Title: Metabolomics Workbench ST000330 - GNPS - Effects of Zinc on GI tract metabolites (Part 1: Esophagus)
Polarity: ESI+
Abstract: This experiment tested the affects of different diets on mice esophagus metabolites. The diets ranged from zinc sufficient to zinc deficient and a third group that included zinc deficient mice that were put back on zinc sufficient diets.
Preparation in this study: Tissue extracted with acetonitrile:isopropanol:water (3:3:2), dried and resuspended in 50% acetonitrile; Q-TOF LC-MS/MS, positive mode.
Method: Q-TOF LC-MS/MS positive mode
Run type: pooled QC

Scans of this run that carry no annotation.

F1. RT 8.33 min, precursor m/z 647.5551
78.030 8
97.059 9
120.991 9
153.008 9
217.175 9
269.049 9
362.126 13
369.249 9
380.906 8
385.237 12
391.388 13
400.463 8
425.226 8
436.402 11
442.068 11
534.442 11
559.089 9
570.925 9
589.662 8
591.365 19
591.449 13
647.548 100

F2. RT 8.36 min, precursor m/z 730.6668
52.024 2
83.953 2
87.893 3
183.098 2
244.928 2
249.063 3
402.038 2
402.752 2
418.129 2
451.135 2
458.826 4
459.026 2
463.554 2
487.286 10
487.367 3
502.560 2
565.110 2
636.774 11
644.309 2
662.013 2
662.958 2
730.662 100

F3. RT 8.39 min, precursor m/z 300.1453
69.071 9
69.093 5
92.100 6
93.056 25
106.065 100
118.997 5
136.906 6
150.031 7
230.801 6
237.931 6
238.091 6
240.011 8
266.267 6
282.126 9
285.324 7
298.246 5
300.143 66

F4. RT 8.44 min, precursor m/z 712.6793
60.046 15
81.070 3
121.100 2
135.111 2
280.302 5
292.297 19
293.282 3
310.307 23
311.270 2
328.322 28
346.332 6
366.356 2
384.373 6
426.393 6
475.403 3
676.652 16
677.661 6
694.670 100
694.889 4
695.679 13
695.889 2
712.675 21

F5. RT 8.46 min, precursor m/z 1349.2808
84.924 3
90.973 3
324.855 5
519.516 5
670.629 2
672.627 66
673.637 22
673.733 4
674.922 2
698.636 100
698.767 7
698.914 4
699.088 3
699.649 45
699.817 3
700.223 2
700.634 4
703.388 2
1049.071 4
1090.925 4
1143.329 2
1172.489 3

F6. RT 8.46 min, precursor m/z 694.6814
45.046 43
60.047 18
245.208 5
252.261 10
253.277 4
264.270 100
264.760 4
282.276 9
292.295 21
339.056 4
397.367 5
533.584 5
602.606 6
614.628 17
614.704 6
632.633 66
632.802 8
632.886 6
633.933 6
634.076 5
634.900 5
659.581 7

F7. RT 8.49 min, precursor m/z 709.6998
59.062 100
60.050 11
60.064 11
76.038 5
84.914 5
121.960 4
165.991 4
177.144 4
219.118 4
264.262 6
349.867 5
375.038 4
376.463 4
402.695 4
410.502 4
442.309 4
446.936 4
459.950 5
473.514 6
520.446 17
571.961 6
627.622 4

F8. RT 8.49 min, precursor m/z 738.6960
60.041 28
289.078 12
292.304 38
295.228 18
298.312 14
310.306 11
361.320 11
363.295 11
364.785 12
421.385 10
476.404 11
555.953 11
578.583 11
644.726 22
644.779 11
663.124 13
685.649 19
685.918 18
720.694 100
720.759 14
721.737 28
738.691 57

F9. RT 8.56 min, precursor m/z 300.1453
45.035 18
49.965 6
64.039 5
93.057 22
106.063 100
108.981 7
118.127 6
136.053 17
142.178 4
150.034 6
175.888 23
178.015 6
178.181 4
179.118 5
223.098 4
226.249 5
260.879 5
263.966 5
267.967 5
282.127 10
290.167 6
297.215 4

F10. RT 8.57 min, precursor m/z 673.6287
81.021 13
81.059 7
84.003 12
146.116 8
166.895 7
197.827 8
222.229 15
227.287 9
240.898 8
269.972 7
402.808 7
407.340 7
442.225 8
498.074 8
535.426 11
556.688 7
557.406 20
581.046 7
641.848 7
662.544 7
667.065 19
673.635 100

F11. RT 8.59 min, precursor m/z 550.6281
70.002 5
89.087 4
163.110 4
210.164 4
243.277 5
258.719 5
278.707 4
300.116 5
306.901 5
335.144 4
340.119 5
399.784 5
400.933 5
428.454 4
458.670 5
523.885 6
536.690 5
550.626 100

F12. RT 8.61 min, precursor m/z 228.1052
77.038 20
92.049 33
93.053 79
93.083 14
99.039 25
106.061 94
106.113 16
112.976 13
116.987 12
150.048 12
150.151 23
150.186 14
150.946 12
169.072 48
186.063 100
186.113 19
198.886 11
205.957 31

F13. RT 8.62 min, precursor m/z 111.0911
54.033 17
65.023 9
69.041 32
69.062 9
80.073 9
82.956 10
96.082 100

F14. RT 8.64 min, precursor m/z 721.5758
59.061 18
89.060 7
89.083 3
147.949 2
223.072 2
233.996 2
282.160 2
294.880 2
347.285 6
347.358 2
392.399 3
397.277 33
397.373 2
397.891 3
397.919 2
398.281 2
398.461 4
606.039 3
686.674 2
702.018 2
704.717 4
721.584 100

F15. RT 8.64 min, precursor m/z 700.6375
71.086 50
73.030 16
85.097 20
86.987 46
87.052 11
104.026 10
105.000 100
107.008 11
111.113 15
125.135 34
127.153 17
282.267 35
364.862 13
367.046 26
367.327 24
378.137 10
412.821 13
429.293 18
430.302 33
430.382 13
444.499 12
465.721 11

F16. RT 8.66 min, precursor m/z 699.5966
58.994 19
71.081 13
82.068 21
85.114 15
88.928 9
97.099 18
104.997 100
111.116 15
141.159 21
153.173 14
174.105 12
199.152 11
206.102 10
261.992 14
269.280 22
365.315 10
366.322 22
375.279 19
429.302 49
430.317 15
640.001 10
680.673 9

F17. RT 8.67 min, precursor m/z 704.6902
60.045 82
97.062 43
109.110 12
127.141 35
133.084 23
153.021 11
180.137 29
198.230 12
207.202 34
269.878 17
281.310 33
284.103 12
293.121 12
294.320 30
308.293 100
461.391 18
557.393 14
611.775 11
668.697 21
668.993 17
686.675 94
690.997 14

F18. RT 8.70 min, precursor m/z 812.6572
69.066 11
81.070 15
93.067 12
95.081 9
107.090 7
109.098 7
117.107 6
121.102 9
123.113 8
135.119 7
149.126 6
177.166 12
197.083 100
203.177 10
205.120 9
231.104 6
235.089 10
237.110 12
259.124 13
261.145 9
331.185 7
777.631 7

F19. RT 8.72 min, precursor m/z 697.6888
57.068 8
60.044 22
71.082 5
111.119 5
292.291 5
293.311 8
294.287 4
310.309 8
311.308 5
328.322 9
329.341 3
329.391 4
346.330 9
347.330 7
368.385 6
631.658 3
661.673 8
679.677 100
679.902 3
680.359 3
680.687 7
697.686 23

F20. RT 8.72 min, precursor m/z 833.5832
70.040 7
91.109 7
94.972 7
122.901 7
282.903 9
315.747 9
391.441 9
392.217 7
397.158 7
413.884 7
561.931 8
572.422 7
612.887 7
651.632 26
695.685 7
718.510 20
732.943 9
743.947 9
772.895 32
795.867 8
803.355 7
833.586 100

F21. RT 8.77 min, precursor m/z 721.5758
59.061 19
59.078 8
111.121 6
157.178 4
171.174 4
214.182 4
215.898 4
237.137 14
278.054 18
300.278 6
328.791 6
331.379 4
397.276 99
397.374 7
397.467 5
463.159 4
551.295 4
635.750 4
685.667 11
685.783 4
717.794 4
721.575 100

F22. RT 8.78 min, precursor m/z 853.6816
45.044 11
59.062 100
98.862 10
244.937 8
270.275 9
327.969 9
332.289 9
357.849 11
385.353 9
401.704 8
403.271 8
447.434 8
448.248 9
543.489 8
590.269 17
591.854 12
594.666 10
651.921 9
655.012 16
717.687 15
727.334 10
853.673 11

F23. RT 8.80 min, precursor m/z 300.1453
52.030 21
52.047 9
93.055 10
94.061 8
106.065 100
106.137 5
121.007 14
121.106 3
132.136 4
163.026 3
175.865 3
217.251 3
225.800 3
236.083 8
246.784 3
259.274 3
273.827 3
281.717 3
300.144 20

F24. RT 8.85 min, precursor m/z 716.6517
112.106 5
165.865 7
182.979 6
298.197 5
300.343 5
330.741 5
334.797 6
339.755 5
371.070 9
375.449 5
394.974 5
402.775 5
422.069 5
470.070 5
486.425 5
491.404 6
513.875 5
531.737 6
570.144 10
612.235 5
713.908 5
716.647 100

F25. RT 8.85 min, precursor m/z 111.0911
41.040 100
41.060 28
44.944 10
56.052 45
81.056 16

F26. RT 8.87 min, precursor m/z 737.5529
56.050 22
141.892 26
149.967 21
178.825 27
193.231 23
194.920 31
250.019 23
253.233 100
328.853 23
366.861 25
404.163 28
415.744 21
415.843 50
425.676 21
428.144 23
467.123 21
479.281 21
495.954 23
498.240 25
517.449 29
537.271 23

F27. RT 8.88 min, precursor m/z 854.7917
46.006 10
60.083 49
87.017 8
92.055 14
126.829 8
148.072 10
288.792 8
399.174 8
404.920 8
511.209 8
527.731 9
616.718 8
619.092 9
642.298 10
668.785 9
737.755 11
755.318 9
774.141 8
785.793 8
821.562 8
829.897 8
854.800 100

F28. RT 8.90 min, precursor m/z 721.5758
42.032 11
59.062 12
59.088 2
84.111 2
126.029 2
128.100 2
208.145 2
254.157 2
257.077 2
284.925 2
323.967 2
345.016 2
397.272 47
397.342 8
397.387 3
454.521 4
460.746 7
469.149 2
577.849 2
689.518 2
689.850 2
721.575 100

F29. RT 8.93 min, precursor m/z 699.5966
57.072 9
58.994 8
71.876 8
73.029 39
73.054 11
85.099 29
97.099 10
101.096 6
104.999 100
105.073 6
125.136 7
339.277 12
339.319 7
362.685 6
410.059 7
429.298 16
524.595 6
529.712 6
534.880 10
554.542 6
559.034 9
568.664 14

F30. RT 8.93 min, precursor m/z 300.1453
59.026 8
90.087 6
93.057 41
93.105 6
106.063 100
106.124 12
107.068 7
108.068 11
108.087 12
132.020 13
133.938 6
137.009 13
150.035 14
153.883 6
183.086 8
203.161 6
215.122 7
229.257 6
252.078 10
258.959 7
292.284 6

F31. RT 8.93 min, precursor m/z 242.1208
78.987 8
79.017 6
86.989 4
92.055 6
104.057 8
106.062 100
107.056 7
107.133 4
150.031 8
152.177 3
168.042 4
200.061 12
223.974 4

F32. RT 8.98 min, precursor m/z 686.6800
109.850 6
163.150 6
175.999 3
239.227 6
264.262 12
280.302 26
280.343 9
292.302 100
293.313 14
469.286 3
470.057 3
481.005 3
515.087 3
521.613 3
527.839 4
531.710 3
540.796 3
543.216 3
547.751 3
615.250 3
664.751 3
668.659 11

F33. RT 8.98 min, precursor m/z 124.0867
42.036 100
42.071 7
64.045 6
68.906 7
76.947 7
102.918 6

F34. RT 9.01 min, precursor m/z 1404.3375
68.069 3
149.012 3
167.890 2
351.684 3
638.055 3
644.323 6
698.643 3
699.615 3
700.066 3
700.653 100
701.059 3
702.094 3
726.672 99
726.906 3
727.094 3
727.286 5
727.680 24
727.804 4
727.928 3
728.518 6
763.831 3
1154.843 5

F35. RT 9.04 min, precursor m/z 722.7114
45.043 25
45.062 12
81.923 8
282.285 27
292.303 100
293.304 8
337.292 6
363.262 10
390.851 8
397.278 30
398.298 6
630.665 12
643.652 20
660.400 8
660.478 13
660.659 95
660.861 11
660.951 12
661.687 10
663.463 16
687.612 12
690.574 6

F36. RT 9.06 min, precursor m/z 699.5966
57.074 18
71.089 26
74.097 9
83.084 28
89.001 33
97.107 52
105.000 100
105.030 22
174.896 10
197.229 10
213.903 9
223.244 12
267.740 11
367.126 13
375.298 16
404.229 9
430.289 38
430.334 11
466.391 9
479.570 10
486.438 9
550.524 9

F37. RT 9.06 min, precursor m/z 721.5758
40.977 6
59.057 5
79.053 7
95.088 13
130.904 6
196.890 6
199.937 6
292.297 22
338.221 5
353.875 5
397.271 92
397.336 19
398.269 16
420.159 6
438.235 6
471.416 6
483.263 5
526.316 6
539.287 6
589.923 5
685.661 7
721.566 100

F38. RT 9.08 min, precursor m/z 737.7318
59.060 100
60.054 18
203.896 9
260.052 8
266.005 8
284.218 9
302.806 11
312.346 9
357.851 8
396.803 9
432.799 16
465.820 9
528.352 10
541.050 9
594.903 9
595.284 10
599.073 9
615.364 9
627.249 9
643.828 9
678.865 9
724.028 12

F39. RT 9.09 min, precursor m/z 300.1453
45.036 39
45.070 16
80.047 100
93.060 30
93.080 21
106.064 84
106.125 11
132.026 41
161.120 12
180.034 14
236.091 18
256.801 10
282.133 65
284.335 11
290.323 10
298.087 10

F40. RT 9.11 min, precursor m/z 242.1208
71.010 8
77.037 16
94.052 7
106.066 100
106.936 6
168.049 4
182.974 4
195.875 4
242.117 18

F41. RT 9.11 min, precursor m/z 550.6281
133.115 3
269.746 3
279.829 3
289.317 3
317.208 4
328.909 3
330.282 3
362.879 3
373.692 4
389.354 4
397.215 4
405.003 3
422.139 3
448.029 3
453.323 5
491.888 3
495.403 6
502.402 3
507.761 3
513.312 4
543.122 3
550.624 100

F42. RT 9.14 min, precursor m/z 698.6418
83.086 5
123.010 10
123.030 6
157.903 4
178.204 4
194.123 4
201.862 5
226.279 4
243.135 4
258.211 6
309.853 11
350.706 3
362.955 4
416.295 4
429.298 7
465.349 3
509.932 4
560.228 4
616.536 8
645.461 4
669.899 4
698.643 100

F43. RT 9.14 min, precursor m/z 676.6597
84.961 6
190.852 8
246.234 6
298.037 6
308.298 100
310.310 18
326.303 70
326.368 8
328.311 24
329.352 6
364.675 6
392.379 20
394.404 13
412.411 10
414.889 11
426.347 18
472.789 7
508.990 6
519.044 6
529.804 6
534.004 6
676.650 8

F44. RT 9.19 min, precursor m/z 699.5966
40.920 6
53.911 6
61.014 7
71.086 35
85.101 6
89.025 8
104.995 100
105.028 17
105.067 13
202.041 9
290.098 6
308.036 6
323.366 7
397.077 6
429.302 47
429.379 14
431.133 8
526.426 6
582.015 11
647.872 6
653.021 6
677.459 8

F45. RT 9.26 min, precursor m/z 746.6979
145.811 5
216.929 4
311.099 7
321.942 4
335.376 6
343.117 5
390.665 5
402.406 5
409.385 5
432.925 5
449.424 10
502.362 5
538.101 5
540.756 6
574.569 5
584.387 4
624.689 6
631.311 10
631.355 5
711.643 19
711.715 5
746.704 100

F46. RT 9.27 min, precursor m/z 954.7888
93.926 6
184.071 100
184.173 8
197.220 7
220.096 5
224.813 8
259.200 6
268.328 6
295.089 7
318.376 8
341.376 7
389.990 5
411.753 5
427.348 5
473.075 5
560.651 7
693.185 5
731.993 5
748.974 5
835.954 6
936.818 7
954.794 76

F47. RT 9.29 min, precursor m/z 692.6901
216.879 11
253.252 12
253.279 13
278.286 50
280.309 39
292.302 100
294.315 29
306.312 28
306.359 16
307.310 14
310.325 46
320.323 12
434.360 11
485.223 12
525.144 11
644.674 47
644.722 22
656.660 29
656.732 15
674.655 48
674.696 36
675.666 50

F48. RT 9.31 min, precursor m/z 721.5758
149.047 4
262.968 4
331.933 5
340.009 5
354.100 18
372.117 4
376.451 5
394.091 5
397.272 38
397.364 4
461.948 6
493.572 5
497.809 5
520.590 4
526.742 5
541.438 4
554.442 7
558.043 5
639.856 5
677.818 4
692.967 5
721.579 100

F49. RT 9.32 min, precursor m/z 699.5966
57.069 92
67.969 12
69.068 13
87.028 42
87.936 10
97.099 17
98.989 12
104.998 100
122.163 14
159.014 22
175.127 17
249.217 12
381.069 11
427.193 10
429.301 66
442.367 13
510.801 15
560.244 15
615.963 11
630.172 12
653.527 15
688.919 26

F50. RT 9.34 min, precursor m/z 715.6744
117.037 4
161.890 3
261.873 4
285.945 3
331.735 4
410.439 4
412.459 7
414.749 4
480.903 3
485.486 5
490.791 4
506.221 4
527.573 4
534.815 4
553.399 4
559.089 9
560.944 4
580.046 3
584.484 4
611.495 5
667.877 7
715.673 100

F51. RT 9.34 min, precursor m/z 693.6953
57.074 34
165.813 16
174.965 17
233.033 16
265.274 100
272.006 15
278.296 21
292.292 99
292.786 17
295.314 16
306.297 20
320.943 15
326.296 37
341.079 16
357.418 14
493.598 14
496.905 27
593.849 14
645.739 15
657.675 38
675.681 35
675.751 17

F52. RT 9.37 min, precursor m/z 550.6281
42.953 7
98.942 6
137.033 8
139.025 9
144.834 6
172.024 6
197.786 7
242.132 9
271.270 9
279.302 7
301.250 6
315.849 6
335.761 8
415.065 6
437.322 15
451.282 7
454.804 7
467.658 6
536.638 10
543.171 6
544.203 11
550.627 100

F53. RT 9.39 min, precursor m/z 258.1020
41.056 10
43.056 14
55.059 12
73.064 61
78.030 18
79.050 13
79.079 11
106.066 100
108.085 34
124.107 11
129.162 11
132.062 12
166.071 22
167.046 10
180.011 11
186.057 77
212.192 11
243.761 11
243.977 11
246.901 10
250.108 19
258.100 45

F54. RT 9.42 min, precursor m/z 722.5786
49.006 7
96.907 6
136.994 7
248.022 6
284.733 6
345.091 6
378.125 6
380.835 10
397.276 26
398.277 24
418.361 6
424.729 6
519.622 6
551.354 8
566.297 6
572.398 11
601.179 6
653.397 6
675.682 9
692.357 8
704.715 7
722.589 100

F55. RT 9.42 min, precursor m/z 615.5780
64.982 8
71.083 17
71.097 16
103.093 9
106.065 44
140.043 9
158.976 20
176.819 10
185.002 11
190.986 7
191.876 9
206.788 11
231.979 8
253.214 8
357.798 8
396.666 11
508.577 8
543.672 9
570.460 10
581.201 8
604.243 17
615.581 100

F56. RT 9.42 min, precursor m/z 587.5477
61.079 6
87.986 5
137.081 5
160.174 6
171.851 6
172.891 5
202.760 5
203.858 7
229.118 5
242.159 5
254.185 5
274.751 7
305.090 8
327.854 7
349.276 5
371.929 5
416.283 5
447.374 5
462.924 5
511.962 5
574.157 5
587.541 100

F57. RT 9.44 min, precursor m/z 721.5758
59.058 16
83.019 4
125.880 8
148.053 4
158.189 5
180.919 4
233.039 4
294.143 19
298.891 4
343.079 4
346.389 5
347.293 13
347.731 5
353.162 8
359.037 6
397.271 57
397.349 7
400.224 6
413.813 5
463.054 5
471.739 4
721.577 100

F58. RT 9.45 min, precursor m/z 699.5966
57.067 36
71.083 18
81.067 15
83.084 39
104.999 100
105.032 14
121.909 9
123.013 35
123.046 10
127.139 13
162.882 9
165.002 10
333.778 9
352.773 9
469.697 10
477.372 10
493.163 11
511.768 10
574.666 10
585.250 10
642.167 9
664.643 12

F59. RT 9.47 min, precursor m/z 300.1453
79.049 13
80.064 11
93.054 33
106.063 30
108.075 23
108.103 11
145.083 17
150.079 12
163.902 13
180.078 24
187.863 10
190.796 9
212.050 16
220.959 9
231.916 10
257.954 10
295.090 10
300.144 100

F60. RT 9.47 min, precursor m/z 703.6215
72.891 6
255.202 6
297.166 6
304.108 6
319.771 7
320.847 5
371.996 7
398.694 6
412.378 6
453.750 6
458.399 8
480.263 6
483.857 6
497.881 6
502.803 6
510.924 6
584.207 7
605.021 6
614.852 6
617.019 6
630.511 9
703.625 100
